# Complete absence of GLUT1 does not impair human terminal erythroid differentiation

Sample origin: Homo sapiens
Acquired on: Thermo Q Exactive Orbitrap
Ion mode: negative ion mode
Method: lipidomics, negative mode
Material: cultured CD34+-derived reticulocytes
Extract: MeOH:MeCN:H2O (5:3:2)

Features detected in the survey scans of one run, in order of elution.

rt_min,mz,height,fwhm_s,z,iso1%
4.72,169.8334,2.7e4,3,-,-
4.72,197.9297,2.6e4,3,-,-
4.72,152.9357,2.6e4,3,-,-
4.72,202.9869,2.5e4,3,-,-
4.72,179.9020,2.4e4,3,-,-
4.72,262.8835,2.3e4,2,-,-
4.72,134.8640,2.2e4,3,-,-
4.72,147.8598,2.1e4,45,-,-
4.72,127.8724,1.7e4,3,-,-
4.72,154.9328,1.7e4,2,-,-
4.72,201.8477,1.7e4,2,-,-
4.73,210.9310,1.5e5,34,-,-
4.73,190.8587,1.4e5,70,-,-
4.73,219.9773,1.2e5,4,-,-
4.73,192.8558,9.2e4,69,-,-
4.73,197.8517,8.5e4,4,-,-
4.73,144.8653,7.9e4,70,-,-
4.73,195.8547,6.9e4,4,-,-
4.73,237.9502,5.7e4,30,-,-
4.73,341.1094,5.4e4,4,-,-
4.73,236.9920,5.3e4,4,-,-
4.73,231.9434,5.3e4,4,-,-
4.73,217.8779,4.8e4,7,-,-
4.73,146.8624,4.5e4,70,-,-
4.73,271.9411,3.8e4,5,-,-
4.73,220.9957,3.8e4,5,-,-
4.73,244.8969,3.8e4,3,-,-
4.73,199.8492,3.7e4,5,-,-
4.73,177.9049,3.2e4,3,-,-
4.73,132.8668,3.2e4,5,-,-
4.73,320.8421,3.1e4,2,-,-
4.73,295.8201,3.1e4,2,-,-
4.73,214.9237,2.5e4,20,-,-
4.73,322.8392,2.5e4,2,-,-
4.73,235.8642,2.3e4,2,-,-
4.73,293.8233,2.2e4,2,-,-
4.73,392.9655,2.1e4,2,-,-
4.73,206.9214,2.1e4,3,-,-
4.73,274.9623,2.1e4,2,-,-
4.73,211.9191,2.1e4,3,-,-
4.73,289.9027,2.0e4,2,-,-
4.73,347.8610,1.9e4,2,-,-
4.73,157.0348,1.8e4,2,-,-
4.73,237.8613,1.7e4,2,-,-
4.74,299.0065,1.0e5,3,-,-
4.74,202.0257,9.5e4,4,-,-
4.74,238.9688,7.4e4,12,-,-
4.74,283.0290,6.8e4,3,-,-
4.74,317.9767,5.3e4,3,-,-
4.74,365.0321,2.9e4,2,-,-
4.74,171.8845,2.6e4,3,-,-
4.74,190.9855,2.5e4,6,-,-
4.74,219.8754,2.0e4,3,-,-
4.74,301.9812,1.7e4,2,-,-
4.74,175.9617,1.4e4,2,-,-
4.74,280.9788,5.0e4,2,-,-
4.74,180.9229,4.9e4,5,-,-
4.74,381.0099,4.5e4,3,-,-
4.74,480.9856,3.4e4,2,1,42
4.74,198.9752,2.4e4,2,-,-
4.74,463.0130,2.3e4,2,-,-
4.74,365.9567,1.9e4,2,-,-
4.74,148.9692,1.7e4,4,-,-
4.75,143.9904,1.8e5,3,-,-
4.75,223.0200,1.8e5,2,-,-
4.75,243.9530,1.8e5,10,-,-
4.75,387.0268,1.3e5,2,-,-
4.75,316.9792,9.9e4,3,-,-
4.75,398.9823,6.8e4,3,-,-
4.75,168.0019,5.7e4,3,-,-
4.75,362.9824,4.6e4,2,-,-
4.75,305.0599,4.4e4,2,-,-
4.75,185.9105,4.2e4,11,-,-
4.75,318.9741,3.9e4,3,-,-
4.75,469.0297,3.8e4,4,-,-
4.75,288.8979,3.4e4,2,-,-
4.75,182.9208,3.4e4,5,-,-
4.75,225.9943,3.4e4,3,-,-
4.75,390.0014,3.2e4,2,-,-
4.75,400.9775,3.0e4,2,-,-
4.75,345.0159,3.0e4,6,-,-
4.75,261.8786,3.0e4,2,-,-
4.75,172.9572,2.7e4,2,-,-
4.75,399.9798,2.5e4,2,-,-
4.75,307.9980,2.4e4,3,-,-
4.75,337.2368,2.1e4,14,-,-
4.75,239.9456,2.1e4,9,-,-
4.75,320.9717,2.0e4,2,-,-
4.75,319.9538,2.0e4,2,-,-
4.75,472.0041,1.8e4,3,-,-
4.75,127.0002,1.6e4,2,-,-
4.75,551.0325,1.4e4,6,-,-
4.76,200.9447,9.1e4,2,-,-
4.76,156.9801,8.8e4,11,-,-
4.76,282.9485,6.0e4,2,-,-
4.76,160.9730,5.1e4,10,-,-
4.76,181.9371,4.5e4,2,-,-
4.76,818.5930,3.8e4,4,-,-
4.76,154.9465,3.0e4,2,-,-
4.76,183.0041,2.9e4,21,-,-
4.76,285.9231,2.5e4,2,-,-
4.76,263.0130,2.2e4,2,-,-
4.76,832.5127,2.2e4,8,-,-
4.76,460.2452,2.1e4,6,-,-
4.76,196.9939,2.1e4,2,-,-
4.76,738.5088,2.1e4,5,-,-
4.76,181.0089,2.0e4,7,-,-
4.76,244.9528,1.9e4,9,-,-
4.76,174.9535,1.8e4,3,-,-
4.76,427.0189,1.7e4,6,-,-
4.76,171.0266,1.6e4,2,-,-
4.76,766.5406,1.3e4,3,-,-
4.76,174.0013,1.3e4,3,-,-
4.76,236.9160,3.5e4,3,-,-
4.76,176.9486,3.2e4,3,-,-
4.76,840.5760,2.6e4,5,-,-
4.76,145.0496,2.6e4,10,-,-
4.76,156.9419,2.5e4,2,-,-
4.76,174.9333,2.5e4,7,-,-
4.76,160.9784,1.8e4,9,-,-
4.76,142.9431,1.5e4,7,-,-
4.76,161.0995,1.4e4,4,-,-
4.76,178.9443,1.4e4,2,-,-
4.76,227.9896,1.3e4,8,-,-
4.76,595.1218,1.1e4,11,-,-
4.76,1160.1660,9.6e3,10,-,-
4.76,234.9204,9.4e3,2,-,-
4.77,159.9779,5.4e4,10,-,-
4.77,242.0055,1.1e4,5,-,-
4.77,803.1055,9.2e3,4,-,-
4.78,274.8795,7.4e4,4,-,-
4.78,199.8966,7.1e4,4,-,-
4.78,226.9943,5.2e4,9,-,-
4.78,213.0765,2.8e4,73,-,-
4.78,354.8523,2.7e4,3,-,-
4.78,272.8836,2.0e4,4,-,-
4.78,761.5833,1.6e4,2,-,-
4.78,202.8901,1.6e4,3,-,-
4.78,275.8790,1.4e4,3,-,-
4.78,334.8461,1.2e4,3,-,-
4.78,139.0221,7.4e3,3,-,-
4.78,196.9011,1.6e5,4,-,-
4.78,231.0872,7.8e4,10,-,-
4.78,201.8923,5.8e4,4,-,-
4.78,482.2548,5.7e4,4,2,54
4.78,197.9010,2.3e4,4,-,-
4.78,387.9563,1.2e4,2,-,-
4.78,212.1289,1.1e4,2,-,-
4.78,175.0605,9.4e3,8,-,-
4.78,285.0982,9.0e3,3,-,-
4.78,311.2231,8.7e3,8,-,-
4.80,277.8745,1.1e5,4,-,-
4.80,278.8714,5.6e4,4,-,-
4.80,131.0338,2.5e4,10,-,-
4.80,340.9406,2.1e4,6,-,-
4.80,490.2525,1.9e4,5,-,-
4.80,247.0823,1.3e4,9,-,-
4.80,189.0764,1.1e4,12,-,-
4.80,215.0558,8.9e3,8,-,-
4.80,350.2103,8.8e3,3,-,-
4.80,192.1024,8.5e3,8,-,-
4.80,380.2576,8.8e4,6,1,20
4.80,376.2261,8.4e4,6,1,23
4.80,838.5608,3.8e4,6,1,69
4.80,808.5144,2.9e4,7,1,51
4.80,263.0354,2.6e4,4,-,-
4.80,263.0718,2.3e4,4,-,-
4.80,331.9591,2.1e4,7,-,-
4.80,352.8564,2.0e4,3,-,-
4.80,841.5795,1.4e4,4,-,-
4.80,203.0555,1.4e4,10,-,-
4.80,1069.6991,1.3e4,3,-,-
4.80,406.2731,1.3e4,6,-,-
4.80,222.8405,1.1e4,4,-,-
4.80,254.2207,1.0e4,10,-,-
4.80,949.1649,9.6e3,8,-,-
4.81,221.0244,1.2e5,6,-,-
4.81,836.5454,4.1e4,6,1,62
4.81,282.2520,3.4e4,10,-,-
4.81,834.5303,3.2e4,6,1,46
4.81,328.9845,3.2e4,6,-,-
4.81,221.0608,2.6e4,5,-,-
4.81,255.2277,2.5e4,4,-,-
4.81,329.0209,1.6e4,5,-,-
4.81,411.0240,1.3e4,4,-,-
4.81,926.4712,1.3e4,4,-,-
4.81,331.9953,9.9e3,4,-,-
4.81,239.1651,8.7e3,12,-,-
4.81,878.1298,8.6e3,6,-,-
4.82,1222.3698,1.8e4,5,-,-
4.82,1069.8233,1.6e4,3,-,-
4.82,217.9008,1.5e4,10,-,-
4.82,182.9496,1.4e4,7,-,-
4.82,270.9427,1.2e4,7,-,-
4.82,255.2468,1.1e4,10,-,-
4.82,164.8882,1.0e4,4,-,-
4.82,246.9811,4.1e4,8,-,-
4.82,410.9875,2.3e4,6,-,-
4.82,1069.5730,1.8e4,4,-,-
4.82,255.2221,1.6e4,10,-,-
4.82,1426.4319,1.5e4,4,-,-
4.82,1222.5118,1.5e4,4,-,-
4.82,286.9740,1.2e4,6,-,-
4.82,311.2958,1.0e4,5,-,-
4.82,253.1446,9.5e3,2,-,-
4.82,166.0218,9.0e3,6,-,-
4.82,154.0976,9.0e3,5,-,-
4.83,179.0134,3.6e4,8,-,-
4.83,352.9458,1.5e4,5,-,-
4.83,1222.8009,1.4e4,3,-,-
4.83,253.1809,9.7e3,8,-,-
4.83,177.0913,9.2e3,10,-,-
4.83,229.1807,8.6e3,5,-,-
4.84,1426.6003,1.3e4,4,-,-
4.84,248.1737,9.3e3,10,-,-
4.84,833.5157,9.0e3,3,-,-
4.84,189.0398,8.4e3,4,-,-
4.84,249.9558,1.0e4,7,-,-
4.84,297.2801,9.0e3,7,-,-
4.84,185.0449,8.7e3,3,-,-
4.85,247.0175,1.9e4,7,-,-
4.86,364.9610,9.3e3,3,-,-
4.86,167.1068,7.4e3,5,-,-
4.86,162.9389,7.4e3,6,-,-
4.88,282.9578,2.2e4,9,-,-
4.88,289.9485,9.2e3,6,-,-
4.88,200.1367,8.0e3,4,-,-
4.88,291.1604,7.1e3,5,-,-
4.88,207.1022,6.9e3,3,-,-
4.89,309.1710,4.9e4,8,1,19
4.89,367.2129,1.6e4,5,-,-
4.89,325.1659,1.2e4,4,-,-
4.89,251.1652,8.7e3,6,-,-
4.89,265.1810,1.0e4,12,-,-
4.89,214.1445,7.0e3,3,-,-
4.89,1085.1287,7.0e3,2,-,-
4.90,877.1270,9.8e3,5,-,-
4.90,237.1131,8.7e3,3,-,-
4.90,195.0657,8.2e3,3,-,-
4.90,142.9430,7.5e3,3,-,-
4.91,192.9107,7.9e3,4,-,-
4.92,1029.1568,9.3e3,5,-,-
4.92,231.1429,6.5e3,4,-,-
4.93,232.1786,8.9e3,8,-,-
4.93,878.1264,8.5e3,4,-,-
4.93,248.8258,7.9e3,5,-,-
4.93,242.1841,6.9e3,3,-,-
4.94,727.1083,9.5e3,5,-,-
4.95,194.0816,6.7e3,3,-,-
4.96,360.9708,7.9e3,3,-,-
